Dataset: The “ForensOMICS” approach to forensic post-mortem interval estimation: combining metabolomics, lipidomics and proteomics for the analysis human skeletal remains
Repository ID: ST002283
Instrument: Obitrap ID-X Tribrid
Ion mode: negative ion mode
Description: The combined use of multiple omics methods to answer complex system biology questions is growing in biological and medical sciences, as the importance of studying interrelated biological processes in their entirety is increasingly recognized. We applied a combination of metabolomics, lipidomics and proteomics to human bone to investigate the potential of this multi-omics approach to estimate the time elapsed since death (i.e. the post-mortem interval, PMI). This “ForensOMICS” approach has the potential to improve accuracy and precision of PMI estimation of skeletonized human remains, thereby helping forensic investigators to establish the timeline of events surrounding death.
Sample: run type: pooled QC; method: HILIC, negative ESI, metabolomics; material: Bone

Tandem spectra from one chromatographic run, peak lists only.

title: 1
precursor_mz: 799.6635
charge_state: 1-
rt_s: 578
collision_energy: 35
mzs: [215.9738, 316.2036, 324.6907, 357.3630, 448.3168, 621.4058, 656.3065, 799.6664]
intensities: [51, 49, 48, 56, 52, 90, 48, 100]

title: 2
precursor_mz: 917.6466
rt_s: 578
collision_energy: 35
mzs: [102.9561, 118.8386, 149.9303, 168.0413, 194.0544, 319.0209, 386.7260, 390.1486, 393.0202, 418.2303, 454.6629, 641.4094, 799.6671, 816.9901]
intensities: [65, 15, 15, 16, 16, 17, 17, 17, 17, 17, 20, 19, 100, 18]

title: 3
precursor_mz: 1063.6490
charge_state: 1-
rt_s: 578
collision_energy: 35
mzs: [112.9850, 165.2057, 195.8566, 195.9024, 213.1604, 229.0913, 248.9599, 281.6961, 583.8749, 623.6938]
intensities: [100, 14, 16, 14, 18, 17, 25, 16, 19, 17]

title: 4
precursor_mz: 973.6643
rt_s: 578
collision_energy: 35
mzs: [130.9828, 158.9776, 163.9666, 202.0822, 263.9556, 474.4942, 565.6724, 634.1964, 777.5504, 794.5557, 795.5615, 815.4290, 909.6397, 942.9012]
intensities: [22, 43, 14, 14, 15, 17, 15, 18, 68, 23, 100, 17, 32, 16]

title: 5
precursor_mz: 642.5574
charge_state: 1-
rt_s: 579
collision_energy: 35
mzs: [83.0104, 87.8716, 108.0365, 220.2270, 266.2917, 313.8375, 463.2714, 464.2740, 474.9274, 505.3193, 506.3217, 596.3704]
intensities: [17, 10, 13, 11, 12, 13, 29, 94, 12, 20, 77, 100]

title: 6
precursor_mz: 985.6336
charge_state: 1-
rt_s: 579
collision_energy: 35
mzs: [97.9990, 102.9563, 124.0749, 248.0367, 258.1856, 287.9048, 303.9349, 354.2008, 694.5010, 699.4932, 760.1357, 800.6687]
intensities: [19, 32, 29, 36, 36, 37, 34, 36, 36, 42, 41, 100]

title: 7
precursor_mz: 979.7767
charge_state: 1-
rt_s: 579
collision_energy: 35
mzs: [99.8956, 115.8548, 155.1043, 164.9260, 175.1352, 302.9370, 455.3199, 472.1844, 801.5707, 829.2379, 933.6672]
intensities: [8, 9, 10, 25, 12, 15, 15, 15, 20, 14, 100]

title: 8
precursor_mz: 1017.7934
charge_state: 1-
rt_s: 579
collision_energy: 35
mzs: [121.0494, 135.1262, 281.2470, 291.0753, 353.0889, 407.0249, 409.1638, 476.0185, 533.5223, 652.4570, 701.4918, 730.3457, 731.9429, 825.6594]
intensities: [50, 52, 99, 100, 77, 77, 70, 68, 77, 85, 75, 75, 78, 91]

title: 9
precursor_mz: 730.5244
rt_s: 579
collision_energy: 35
mzs: [95.9458, 184.0432, 261.1324, 375.2405, 447.2791, 462.2883, 480.2968, 552.3387, 554.3171, 558.4130, 594.3859, 612.3997, 684.4361, 730.5338]
intensities: [3, 4, 7, 11, 5, 92, 5, 86, 6, 58, 70, 4, 100, 26]

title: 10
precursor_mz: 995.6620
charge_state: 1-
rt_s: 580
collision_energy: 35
mzs: [112.9849, 128.9242, 168.0421, 180.9722, 192.0497, 229.7737, 281.2458, 283.2627, 367.2218, 413.8197, 493.0220, 638.9548, 641.0328, 799.6666]
intensities: [95, 4, 10, 21, 6, 6, 11, 12, 6, 6, 6, 6, 6, 100]

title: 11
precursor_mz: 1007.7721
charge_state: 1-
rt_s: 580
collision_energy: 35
mzs: [115.8508, 162.0043, 182.1500, 228.2903, 288.7101, 371.7600, 506.7253, 539.9752, 674.4473, 686.3917, 741.6973, 917.2616, 943.7843]
intensities: [52, 62, 64, 66, 78, 72, 78, 87, 75, 91, 78, 90, 100]

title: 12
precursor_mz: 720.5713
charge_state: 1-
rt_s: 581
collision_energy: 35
mzs: [93.8653, 179.7792, 191.0887, 410.2551, 411.7087, 557.2853, 575.4532, 622.7563, 628.5232, 674.5649, 678.9265]
intensities: [28, 31, 39, 32, 33, 30, 36, 38, 74, 100, 31]

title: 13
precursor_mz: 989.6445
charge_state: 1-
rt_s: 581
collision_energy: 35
mzs: [118.0303, 146.9603, 174.9550, 193.9178, 197.1208, 283.7245, 626.9677, 813.4510, 872.7804, 943.7853]
intensities: [6, 53, 100, 7, 7, 7, 9, 9, 10, 24]

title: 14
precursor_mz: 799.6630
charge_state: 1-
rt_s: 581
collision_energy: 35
mzs: [112.9848, 168.1609, 181.1876, 295.9699, 306.2599, 330.2120, 349.0078, 370.3932, 512.9312, 621.4042, 685.7579, 689.4896, 753.5064, 799.6663]
intensities: [22, 21, 21, 23, 27, 26, 26, 26, 28, 100, 28, 28, 32, 39]

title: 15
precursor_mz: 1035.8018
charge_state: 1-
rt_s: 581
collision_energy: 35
mzs: [110.0961, 121.9497, 125.0392, 138.0083, 138.9895, 193.8632, 217.2481, 314.9985]
intensities: [59, 73, 65, 73, 72, 87, 79, 100]

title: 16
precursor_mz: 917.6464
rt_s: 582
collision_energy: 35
mzs: [102.9561, 230.2438, 248.1978, 269.0525, 286.9854, 514.9142, 531.5222, 537.1248, 588.7388, 660.9319, 729.8242, 788.1363, 799.6669, 818.1991]
intensities: [40, 19, 20, 20, 25, 19, 26, 24, 21, 24, 24, 21, 100, 21]

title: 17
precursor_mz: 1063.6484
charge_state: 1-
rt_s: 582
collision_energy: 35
mzs: [103.9752, 112.9850, 174.9692, 238.2603, 248.9586, 274.7452, 276.9605, 404.1827, 644.0049]
intensities: [14, 100, 22, 28, 28, 23, 26, 23, 26]

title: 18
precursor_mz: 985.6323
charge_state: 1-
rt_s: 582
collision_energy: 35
mzs: [135.8306, 138.0517, 145.8410, 154.8270, 156.9847, 175.8808, 202.8431, 454.2238, 750.8362, 784.1838, 800.6697, 832.3995, 833.0406, 903.0625]
intensities: [29, 30, 31, 31, 34, 37, 34, 41, 41, 42, 100, 45, 45, 40]

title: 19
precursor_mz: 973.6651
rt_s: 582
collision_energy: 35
mzs: [101.0449, 121.1288, 145.9960, 213.0379, 281.2473, 291.8394, 386.0284, 432.2447, 460.8269, 547.9684, 633.8086, 777.5500, 794.5558, 795.5604]
intensities: [7, 8, 8, 10, 14, 11, 10, 12, 12, 12, 11, 46, 24, 100]

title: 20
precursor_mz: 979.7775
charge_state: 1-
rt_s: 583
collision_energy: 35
mzs: [97.8895, 126.9899, 139.0153, 164.9265, 187.1482, 382.9888, 396.9535, 456.2951, 501.6986, 616.7507, 806.9669, 933.6669, 952.0186]
intensities: [5, 6, 8, 12, 8, 9, 10, 10, 10, 11, 10, 100, 11]

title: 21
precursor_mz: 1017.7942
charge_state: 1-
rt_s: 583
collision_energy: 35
mzs: [110.8829, 119.9374, 121.8486, 211.8247, 260.0292, 281.2467, 307.1319, 329.9643, 335.6994, 354.7962, 450.4138, 504.7508, 582.5392, 708.9514]
intensities: [26, 19, 18, 29, 34, 100, 35, 32, 29, 30, 32, 38, 32, 36]

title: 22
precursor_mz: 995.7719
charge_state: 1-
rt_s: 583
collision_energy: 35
mzs: [103.9588, 112.9197, 112.9849, 135.9376, 145.0701, 180.9719, 209.0667, 281.2475, 294.9029, 333.9827, 358.8300, 492.8939, 799.6677]
intensities: [7, 8, 90, 12, 13, 33, 13, 15, 13, 15, 16, 15, 100]

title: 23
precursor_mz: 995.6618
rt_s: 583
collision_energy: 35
mzs: [98.8932, 98.8967, 101.9056, 112.9849, 177.8521, 180.9719, 281.2454, 283.2622, 360.3980, 401.1938, 621.0292, 799.6670]
intensities: [11, 13, 13, 97, 18, 26, 28, 23, 23, 24, 29, 100]

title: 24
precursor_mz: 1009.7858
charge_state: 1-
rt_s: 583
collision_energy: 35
mzs: [101.0701, 171.1875, 241.9317, 247.9766, 269.3287, 514.8113, 664.5151, 807.2214, 857.3940]
intensities: [53, 76, 86, 91, 95, 100, 94, 99, 97]

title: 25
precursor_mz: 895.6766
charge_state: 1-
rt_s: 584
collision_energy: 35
mzs: [95.0358, 97.0871, 120.0920, 163.1499, 185.7938, 264.9202, 320.8390, 403.2646, 483.3112, 759.5230, 849.5725]
intensities: [9, 9, 11, 15, 16, 17, 18, 18, 20, 23, 100]

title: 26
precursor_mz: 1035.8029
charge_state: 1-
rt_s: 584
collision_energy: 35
mzs: [143.9087, 186.0183, 312.8347, 501.2510, 532.1811, 611.4833, 612.4180, 646.3618]
intensities: [58, 82, 81, 87, 81, 83, 79, 100]

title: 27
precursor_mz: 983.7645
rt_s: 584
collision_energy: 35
mzs: [119.0392, 133.0226, 151.9784, 184.9360, 226.0134, 233.1924, 242.2373, 269.9050, 386.0696, 522.8986, 535.6260, 608.8836, 802.3984, 937.6747]
intensities: [47, 51, 57, 51, 54, 57, 74, 64, 74, 64, 66, 71, 74, 100]

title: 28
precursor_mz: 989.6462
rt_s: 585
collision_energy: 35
mzs: [108.1451, 146.9608, 158.8452, 174.1897, 174.9547, 179.8978, 227.2530, 243.2440, 473.9950, 850.4181, 897.7084, 943.7830]
intensities: [15, 34, 19, 20, 43, 21, 26, 25, 31, 28, 26, 100]

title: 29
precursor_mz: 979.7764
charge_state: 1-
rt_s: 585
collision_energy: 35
mzs: [97.0797, 125.0860, 131.8531, 147.8371, 170.8576, 219.9320, 281.2476, 386.1133, 443.3695, 489.8299, 545.7958, 552.0219, 933.6667, 958.1788]
intensities: [6, 8, 7, 10, 8, 11, 11, 10, 13, 11, 12, 13, 100, 12]

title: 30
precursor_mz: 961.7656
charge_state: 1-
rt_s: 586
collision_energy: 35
mzs: [140.9053, 150.0440, 155.0420, 168.1664, 182.9477, 249.2895, 554.7036]
intensities: [83, 66, 87, 100, 100, 83, 99]

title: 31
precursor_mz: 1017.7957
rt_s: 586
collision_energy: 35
mzs: [115.1331, 160.8888, 207.1476, 227.8743, 238.8395, 281.2470, 304.9184, 390.4805, 392.1863, 572.5180, 633.4856]
intensities: [55, 58, 71, 67, 72, 90, 69, 71, 85, 84, 100]

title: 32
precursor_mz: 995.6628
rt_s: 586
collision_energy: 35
mzs: [112.9851, 144.9579, 144.9658, 152.8871, 187.0324, 281.2478, 296.2929, 297.9281, 355.6755, 385.4348, 427.7249, 638.3488, 812.7417, 948.8499]
intensities: [52, 45, 47, 49, 71, 100, 54, 56, 60, 55, 58, 54, 72, 66]

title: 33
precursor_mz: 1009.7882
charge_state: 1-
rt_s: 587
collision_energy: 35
mzs: [102.0113, 106.0444, 124.8936, 127.0568, 281.2467, 308.8216, 316.2166, 382.1415, 388.3742, 648.1298]
intensities: [27, 27, 33, 30, 100, 44, 52, 42, 43, 43]

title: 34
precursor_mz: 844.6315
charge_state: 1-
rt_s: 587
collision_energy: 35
mzs: [105.1246, 105.9872, 127.9488, 235.0277, 237.7445, 309.3586, 326.7197, 360.1995, 422.9720, 560.4241, 587.9314, 810.6939]
intensities: [60, 52, 58, 88, 91, 83, 93, 77, 80, 94, 100, 83]

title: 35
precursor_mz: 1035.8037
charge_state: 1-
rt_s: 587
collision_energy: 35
mzs: [149.0979, 243.2498, 281.2477, 287.8436, 565.0732, 840.8855, 857.0622, 867.5944]
intensities: [42, 48, 65, 49, 62, 65, 58, 100]

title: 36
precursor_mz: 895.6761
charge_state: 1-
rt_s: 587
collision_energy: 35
mzs: [103.8581, 169.9370, 182.8980, 254.2459, 263.1768, 381.8319, 422.2636, 461.8217, 759.5204, 823.4857, 849.5716]
intensities: [9, 14, 14, 14, 14, 17, 19, 20, 22, 18, 100]

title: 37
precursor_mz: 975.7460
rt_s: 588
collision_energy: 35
mzs: [122.0787, 136.0835, 145.0497, 194.2329, 240.1711, 242.9110, 281.2475, 291.1939, 340.0511, 387.4571, 778.5587, 785.4246, 797.5581, 840.2186]
intensities: [44, 42, 41, 54, 49, 68, 100, 59, 63, 59, 56, 51, 95, 53]

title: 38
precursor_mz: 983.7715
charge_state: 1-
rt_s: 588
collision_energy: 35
mzs: [99.0300, 102.9560, 182.8091, 198.9753, 366.8904, 676.5361, 729.2461]
intensities: [35, 47, 66, 71, 84, 100, 88]

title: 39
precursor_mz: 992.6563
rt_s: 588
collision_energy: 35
mzs: [112.9851, 127.8856, 162.1598, 194.8187, 205.0388, 211.2021, 276.9935, 305.8506, 370.0848, 425.3694, 448.3319, 602.7445, 896.2034, 963.1976]
intensities: [100, 39, 38, 41, 45, 50, 48, 52, 47, 50, 51, 51, 60, 51]

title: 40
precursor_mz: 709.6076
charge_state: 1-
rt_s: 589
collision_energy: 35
mzs: [81.9464, 92.1224, 112.9852, 214.7757, 224.0374, 272.8457, 316.0140, 385.1557, 528.6643, 676.5818]
intensities: [54, 52, 100, 58, 49, 47, 58, 57, 53, 53]

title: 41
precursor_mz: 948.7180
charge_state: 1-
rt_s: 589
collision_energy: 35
mzs: [122.0908, 213.1716, 235.0918, 276.2447, 397.9474, 647.7906, 783.1965, 902.7219]
intensities: [67, 81, 93, 78, 84, 100, 92, 97]

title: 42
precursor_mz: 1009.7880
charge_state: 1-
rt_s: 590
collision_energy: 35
mzs: [104.0190, 124.9280, 158.1609, 212.2640, 255.2312, 281.2476, 388.8778, 434.1646, 526.5568, 663.0808, 725.9083, 727.8002, 821.2469]
intensities: [22, 27, 38, 35, 100, 49, 44, 43, 41, 50, 55, 45, 44]

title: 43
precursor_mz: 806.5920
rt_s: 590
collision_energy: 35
mzs: [100.9326, 115.9196, 158.9741, 610.5107, 627.5175, 628.4587, 628.5204, 730.5692, 742.6066, 759.6138, 760.6166, 764.9085]
intensities: [17, 9, 21, 3, 26, 1, 100, 2, 2, 2, 73, 1]

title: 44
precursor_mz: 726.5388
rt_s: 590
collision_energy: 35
mzs: [112.9857, 172.9322, 254.0679, 258.0943, 275.3347, 516.1025, 647.4484, 655.4377]
intensities: [100, 32, 32, 40, 33, 34, 38, 37]

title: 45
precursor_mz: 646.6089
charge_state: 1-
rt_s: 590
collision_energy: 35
mzs: [86.0728, 189.1244, 198.1704, 346.9988, 347.3315, 390.3725, 508.3852, 646.6121]
intensities: [12, 12, 12, 13, 18, 46, 12, 100]

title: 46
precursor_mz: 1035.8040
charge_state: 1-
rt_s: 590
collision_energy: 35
mzs: [100.1344, 124.8606, 124.9076, 211.7928, 228.2614, 235.9803, 281.2477, 324.3389, 668.4619, 758.4280, 948.0653, 1030.3998]
intensities: [28, 29, 27, 42, 40, 37, 100, 41, 48, 44, 45, 49]

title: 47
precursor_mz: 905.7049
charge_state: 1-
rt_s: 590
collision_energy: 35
mzs: [154.1155, 162.9884, 197.1463, 317.3573, 350.3243, 471.0063, 502.8396, 589.5333, 664.4883, 798.7441]
intensities: [75, 72, 80, 95, 84, 86, 93, 100, 85, 82]

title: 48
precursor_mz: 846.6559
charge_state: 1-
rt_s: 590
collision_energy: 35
mzs: [90.0545, 93.9955, 109.8936, 115.9044, 152.0708, 165.1529, 447.2402, 536.8910, 569.2938, 581.7623, 715.9691, 846.6566]
intensities: [9, 9, 12, 12, 19, 16, 24, 20, 22, 22, 24, 100]

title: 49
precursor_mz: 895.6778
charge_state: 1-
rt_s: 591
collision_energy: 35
mzs: [112.0627, 135.8357, 297.7214, 322.0278, 448.7309, 450.4865, 506.4991, 668.2391, 731.3864, 849.5726, 880.4735]
intensities: [14, 15, 21, 20, 25, 31, 21, 23, 23, 100, 24]

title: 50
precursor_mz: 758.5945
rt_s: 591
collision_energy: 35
mzs: [110.9751, 123.0788, 154.8343, 181.1749, 182.0547, 201.0973, 275.0166, 317.6604, 375.7129, 429.7247, 499.4117, 580.3571, 580.9199, 712.4603]
intensities: [100, 8, 7, 8, 7, 8, 8, 9, 8, 10, 11, 11, 9, 22]

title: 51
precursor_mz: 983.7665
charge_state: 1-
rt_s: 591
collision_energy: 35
mzs: [122.0825, 150.0568, 205.9420, 226.9992, 324.2466, 735.4690, 976.4821]
intensities: [62, 57, 75, 76, 81, 88, 100]

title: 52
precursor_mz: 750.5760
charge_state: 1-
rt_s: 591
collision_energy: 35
mzs: [84.0463, 102.9561, 107.9610, 113.9205, 152.0955, 182.9107, 258.7361, 306.0069, 559.3227]
intensities: [8, 100, 11, 11, 13, 18, 20, 18, 22]

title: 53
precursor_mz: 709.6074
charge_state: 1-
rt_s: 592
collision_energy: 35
mzs: [92.8999, 152.9910, 353.2252, 497.6506]
intensities: [88, 88, 100, 99]

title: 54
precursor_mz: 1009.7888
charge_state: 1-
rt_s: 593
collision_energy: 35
mzs: [99.9561, 189.0278, 255.2312, 261.2479, 281.2466, 462.7257, 490.3538, 609.1193, 690.2066, 799.8448]
intensities: [26, 49, 85, 52, 100, 60, 57, 62, 71, 60]

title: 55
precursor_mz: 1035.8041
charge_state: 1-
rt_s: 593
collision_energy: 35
mzs: [106.0215, 134.1196, 136.1126, 199.9990, 274.0464, 281.2475, 569.8626, 674.3282]
intensities: [28, 33, 31, 39, 37, 100, 45, 48]

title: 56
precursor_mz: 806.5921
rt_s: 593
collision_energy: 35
mzs: [100.9328, 115.9198, 158.9745, 610.5098, 627.5177, 628.5205, 670.5715, 730.5700, 742.6055, 759.6151, 760.6167]
intensities: [8, 5, 11, 4, 25, 100, 1, 1, 2, 1, 57]

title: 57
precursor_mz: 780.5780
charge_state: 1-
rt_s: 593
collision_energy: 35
mzs: [89.1008, 100.9329, 115.9199, 146.1570, 158.9746, 198.9647, 301.9926, 345.2705, 395.3931, 430.2840, 511.8909, 617.5356]
intensities: [2, 79, 39, 3, 100, 4, 4, 4, 5, 4, 5, 4]

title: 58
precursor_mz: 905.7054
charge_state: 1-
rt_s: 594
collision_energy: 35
mzs: [128.8270, 143.8935, 224.9096, 241.9168, 314.9780, 319.1002, 402.8508, 655.0135, 747.7621, 837.3992]
intensities: [63, 62, 81, 77, 76, 79, 87, 100, 96, 95]

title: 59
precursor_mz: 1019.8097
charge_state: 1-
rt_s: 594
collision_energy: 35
mzs: [114.0345, 225.1078, 428.4908, 477.5039, 612.2153, 906.9338]
intensities: [64, 89, 100, 83, 80, 80]

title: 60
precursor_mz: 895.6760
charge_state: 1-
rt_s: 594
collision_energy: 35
mzs: [102.8757, 133.1672, 137.8605, 149.8834, 175.0144, 195.8509, 211.0635, 276.8259, 324.3316, 408.1293, 759.5140, 849.5725, 855.9890]
intensities: [8, 11, 9, 11, 13, 11, 15, 14, 16, 13, 16, 100, 15]

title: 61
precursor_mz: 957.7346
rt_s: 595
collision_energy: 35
mzs: [197.1093, 282.7804, 384.1058, 399.2816, 409.4117, 417.7543, 640.2219, 779.5409, 821.5825, 911.6458]
intensities: [19, 17, 19, 19, 21, 25, 20, 76, 24, 100]

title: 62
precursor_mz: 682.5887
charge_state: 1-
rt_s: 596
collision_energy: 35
mzs: [213.9499, 337.3463, 394.7573, 682.5793]
intensities: [36, 100, 29, 98]

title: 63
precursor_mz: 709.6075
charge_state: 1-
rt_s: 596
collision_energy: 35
mzs: [112.9856, 139.9776, 222.1101, 259.2943, 293.0049, 416.3122]
intensities: [100, 62, 72, 55, 60, 59]

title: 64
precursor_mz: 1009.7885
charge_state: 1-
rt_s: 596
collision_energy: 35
mzs: [113.1340, 114.0144, 116.9337, 218.2764, 242.8412, 255.2315, 281.2467, 364.8451, 376.1087, 718.9187, 796.8417]
intensities: [32, 29, 27, 38, 40, 80, 100, 51, 51, 47, 54]

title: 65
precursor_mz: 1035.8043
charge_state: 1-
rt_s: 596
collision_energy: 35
mzs: [156.8323, 180.2079, 201.7906, 279.9747, 281.2471, 308.9229, 328.0453, 447.7970, 473.1924, 517.9017, 539.5668, 591.1297, 695.4835, 797.2222]
intensities: [24, 27, 28, 32, 100, 33, 29, 32, 36, 32, 34, 37, 33, 35]

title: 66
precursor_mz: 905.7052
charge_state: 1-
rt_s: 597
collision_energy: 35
mzs: [96.1306, 136.0789, 150.8383, 201.2498, 203.7980, 252.2997, 443.8050, 460.9453, 821.8407]
intensities: [46, 58, 79, 85, 92, 96, 86, 100, 92]

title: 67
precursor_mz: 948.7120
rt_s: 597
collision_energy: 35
mzs: [101.9089, 105.1294, 125.8535, 143.0058, 211.1909, 285.0359, 394.6820, 449.2193, 467.2173, 667.0903]
intensities: [46, 49, 59, 61, 83, 89, 82, 77, 100, 89]

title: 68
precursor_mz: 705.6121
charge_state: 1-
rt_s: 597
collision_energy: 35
mzs: [84.0090, 85.9620, 141.1062, 310.0603, 337.0377, 366.3402, 410.1560, 441.9074, 454.6826, 547.2399, 620.6010, 660.8994]
intensities: [95, 52, 65, 70, 68, 55, 57, 61, 54, 69, 100, 71]

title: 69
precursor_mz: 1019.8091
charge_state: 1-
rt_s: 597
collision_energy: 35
mzs: [112.9850, 269.9861, 353.7781, 466.3542, 520.8552, 625.3213, 872.7489, 949.2788]
intensities: [67, 85, 83, 80, 94, 98, 94, 100]

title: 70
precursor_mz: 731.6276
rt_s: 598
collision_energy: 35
mzs: [84.0088, 202.7922, 311.7307, 375.2395, 380.3036, 462.2883, 463.2901, 552.3384, 553.3403, 595.3876, 646.6190, 683.0783, 685.4378, 685.6494]
intensities: [8, 8, 9, 9, 8, 31, 59, 13, 71, 55, 12, 9, 100, 35]

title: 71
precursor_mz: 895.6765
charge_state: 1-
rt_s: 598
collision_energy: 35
mzs: [104.1159, 126.8780, 181.0172, 223.2690, 303.0747, 356.2624, 432.0383, 443.3767, 759.5258, 775.9864, 849.5729]
intensities: [12, 13, 24, 20, 20, 25, 25, 24, 42, 24, 100]

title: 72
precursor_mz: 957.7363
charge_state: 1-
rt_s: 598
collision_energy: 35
mzs: [116.9017, 135.9365, 175.8914, 181.0385, 188.0597, 190.1324, 190.8185, 204.0410, 217.9650, 279.2309, 281.2473, 821.5822, 874.0720, 911.6476]
intensities: [16, 17, 22, 18, 18, 20, 19, 17, 19, 35, 42, 36, 24, 100]

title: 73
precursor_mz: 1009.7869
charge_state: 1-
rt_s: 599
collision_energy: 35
mzs: [103.0538, 118.9287, 233.0116, 271.0602, 284.9681, 341.6760, 348.0189, 429.9897, 503.6001, 554.5938, 849.9795]
intensities: [48, 69, 87, 74, 77, 79, 83, 79, 93, 100, 95]

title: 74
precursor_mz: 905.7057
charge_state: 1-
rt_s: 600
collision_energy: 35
mzs: [94.0777, 104.8644, 251.2713, 257.1236, 429.8223, 727.5888, 769.6374]
intensities: [24, 24, 51, 46, 48, 100, 73]

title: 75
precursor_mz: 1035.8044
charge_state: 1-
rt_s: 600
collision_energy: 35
mzs: [116.1381, 135.0459, 151.0255, 169.0718, 180.9557, 196.1850, 213.9180, 220.1145, 281.2468, 305.0529, 333.2419, 399.8893, 580.4048, 808.9009]
intensities: [45, 56, 58, 60, 62, 90, 76, 70, 100, 72, 86, 79, 86, 80]

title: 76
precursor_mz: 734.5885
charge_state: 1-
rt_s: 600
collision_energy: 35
mzs: [102.0979, 112.9850, 129.1085, 131.0432, 152.0012, 153.8100, 395.9186, 397.6982, 443.3279, 448.5155, 551.2527, 553.5346, 628.5214, 688.5776]
intensities: [15, 35, 16, 18, 21, 19, 24, 27, 22, 22, 25, 26, 74, 100]

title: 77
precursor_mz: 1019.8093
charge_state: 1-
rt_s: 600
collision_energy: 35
mzs: [103.1125, 129.0676, 207.9945, 277.1663, 349.3798, 355.2829, 765.9518]
intensities: [41, 56, 69, 100, 83, 80, 80]

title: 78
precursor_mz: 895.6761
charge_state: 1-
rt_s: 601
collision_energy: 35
mzs: [94.0943, 107.1052, 129.1556, 145.8923, 161.1015, 413.7569, 739.4443, 849.5743]
intensities: [10, 12, 15, 15, 13, 17, 20, 100]

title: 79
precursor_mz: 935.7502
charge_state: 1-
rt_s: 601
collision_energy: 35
mzs: [378.7233, 485.7798, 616.2373, 637.6801]
intensities: [82, 100, 94, 98]

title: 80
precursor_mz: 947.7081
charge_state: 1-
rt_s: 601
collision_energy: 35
mzs: [99.1226, 110.8792, 155.8604, 212.0917, 240.8092, 326.2888, 601.3769, 608.0058, 698.0934, 808.5718, 860.2348, 936.5593]
intensities: [40, 48, 63, 69, 69, 73, 100, 81, 79, 84, 85, 77]

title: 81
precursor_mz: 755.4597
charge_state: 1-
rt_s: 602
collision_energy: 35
mzs: [89.9202, 118.9792, 132.9823, 157.1382, 214.7714, 227.0825, 275.2615, 331.3537, 375.1314, 577.3138, 577.3576, 616.3904, 619.4056, 709.4549]
intensities: [3, 4, 5, 5, 6, 5, 6, 6, 6, 8, 100, 6, 43, 75]

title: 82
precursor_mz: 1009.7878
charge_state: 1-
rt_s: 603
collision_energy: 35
mzs: [119.1594, 121.0126, 130.0701, 143.8695, 150.0133, 156.0032, 187.9500, 217.8166, 255.2325, 369.2494, 491.9150, 738.3801, 797.0160, 964.6458]
intensities: [51, 57, 52, 54, 67, 77, 71, 85, 78, 81, 84, 75, 100, 87]

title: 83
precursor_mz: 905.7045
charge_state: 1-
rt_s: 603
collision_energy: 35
mzs: [110.0947, 125.9758, 126.0259, 152.8749, 241.8220, 250.2607, 300.7504, 425.8610, 440.3665, 727.5921, 769.5482, 769.6266]
intensities: [28, 28, 32, 38, 48, 47, 49, 49, 53, 100, 54, 66]

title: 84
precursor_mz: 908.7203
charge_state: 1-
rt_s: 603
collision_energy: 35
mzs: [113.1050, 245.0113, 257.7357, 330.2677, 340.0504, 648.7433, 769.3936, 799.2762]
intensities: [53, 85, 75, 75, 75, 79, 100, 91]

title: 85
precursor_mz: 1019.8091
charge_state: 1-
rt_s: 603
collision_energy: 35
mzs: [110.1111, 166.1784, 228.1871, 238.0069, 243.1196, 257.0103, 270.9956, 404.8553, 656.1689, 839.9549, 950.8535]
intensities: [48, 68, 63, 76, 83, 80, 69, 75, 81, 77, 100]

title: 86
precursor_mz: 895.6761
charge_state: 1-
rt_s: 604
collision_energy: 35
mzs: [150.0198, 164.0759, 247.9275, 400.2813, 669.9519, 759.5209, 849.5731, 878.5495]
intensities: [16, 14, 15, 15, 18, 21, 100, 16]

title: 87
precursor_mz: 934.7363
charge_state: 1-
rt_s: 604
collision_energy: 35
mzs: [108.9389, 114.0517, 122.0089, 167.0030, 172.0069, 175.0310, 227.1080, 234.7776, 273.8520, 547.1310, 553.3649, 567.2241, 615.3848, 754.5529]
intensities: [52, 45, 52, 69, 66, 65, 68, 71, 68, 100, 77, 86, 85, 88]

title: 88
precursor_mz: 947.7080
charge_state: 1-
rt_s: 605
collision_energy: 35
mzs: [106.9402, 145.0056, 217.8206, 339.6522, 432.1079, 527.9852, 582.4694, 630.7278, 679.6882]
intensities: [46, 75, 98, 99, 89, 100, 93, 87, 86]

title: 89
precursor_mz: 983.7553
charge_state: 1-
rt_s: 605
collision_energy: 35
mzs: [109.9961, 118.1578, 266.9637, 287.8100, 315.8591, 497.5679, 502.9934, 568.7703, 928.0482, 937.6761]
intensities: [43, 61, 79, 79, 69, 72, 77, 77, 79, 100]

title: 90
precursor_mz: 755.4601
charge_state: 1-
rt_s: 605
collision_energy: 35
mzs: [98.9434, 104.8957, 117.9086, 121.1418, 127.0610, 136.8735, 223.1826, 295.2549, 496.8338, 577.3581, 619.4044, 666.5430, 709.4537, 739.2551]
intensities: [3, 3, 3, 3, 4, 4, 6, 5, 7, 100, 45, 5, 85, 6]

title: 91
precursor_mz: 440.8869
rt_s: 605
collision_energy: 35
mzs: [93.0940, 146.9602, 162.0326, 173.8458, 174.9552, 181.2202, 196.8483, 291.0674, 299.8944, 304.9125, 314.9449]
intensities: [6, 26, 6, 7, 100, 8, 6, 7, 7, 97, 6]
